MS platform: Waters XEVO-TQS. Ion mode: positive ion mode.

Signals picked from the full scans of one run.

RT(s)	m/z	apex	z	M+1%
485	240.330	2.4e7	-	-
487	760.363	2.4e7	-	-
488	833.842	2.5e7	-	-
492	736.873	2.4e7	-	-
495	612.377	2.4e7	-	-
496	832.434	2.3e7	-	-
497	714.470	2.5e7	-	-
498	409.525	2.8e7	-	-
500	834.098	2.5e7	-	-
503	513.801	2.9e7	-	-
504	834.034	2.5e7	-	-
504	536.269	2.5e7	-	-
506	832.370	2.7e7	-	-
506	832.498	2.5e7	-	-
506	686.499	2.4e7	-	-
506	737.065	2.2e7	-	-
507	240.330	2.4e7	-	-
507	585.109	2.4e7	-	-
511	535.693	2.6e7	-	-
511	240.138	2.4e7	-	-
512	833.202	2.4e7	-	-
513	833.714	2.5e7	-	-
514	612.377	2.5e7	-	-
515	694.692	2.4e7	-	-
516	303.644	3.1e7	-	-
517	712.550	2.2e7	-	-
522	833.778	2.3e7	-	-
523	240.266	2.5e7	-	-
529	459.775	2.7e7	-	-
531	513.801	3.0e7	-	-
531	686.435	2.5e7	-	-
532	686.499	2.6e7	-	-
532	832.370	2.2e7	-	-
533	536.269	2.3e7	-	-
533	734.376	2.2e7	-	-
535	833.842	2.4e7	-	-
535	760.363	2.2e7	-	-
537	535.693	2.5e7	-	-
537	240.330	2.5e7	-	-
537	834.034	2.4e7	-	-
537	694.628	2.3e7	-	-
539	833.970	2.6e7	-	-
539	686.499	2.5e7	-	-
540	833.778	2.5e7	-	-
540	833.714	2.4e7	-	-
543	736.937	2.4e7	-	-
544	832.434	2.5e7	-	-
547	833.586	2.2e7	-	-
548	833.650	2.4e7	-	-
549	712.550	2.2e7	-	-
552	240.138	2.3e7	-	-
552	240.330	2.3e7	-	-
556	694.628	2.4e7	-	-
556	832.370	2.3e7	-	-
557	694.820	2.4e7	-	-
559	715.366	2.4e7	-	-
559	833.266	2.2e7	-	-
563	736.873	2.2e7	-	-
569	535.693	2.4e7	-	-
572	585.237	2.4e7	-	-
572	736.937	2.4e7	-	-
573	513.801	2.3e7	-	-
573	585.045	2.3e7	-	-
573	585.109	2.2e7	-	-
575	585.173	2.4e7	-	-
575	737.065	2.3e7	-	-
577	832.370	2.6e7	-	-
581	240.266	2.5e7	-	-
584	240.202	2.4e7	-	-
585	515.850	2.6e7	-	-
585	757.483	2.5e7	-	-
585	833.714	2.3e7	-	-
586	694.820	2.2e7	-	-
588	712.550	2.4e7	-	-
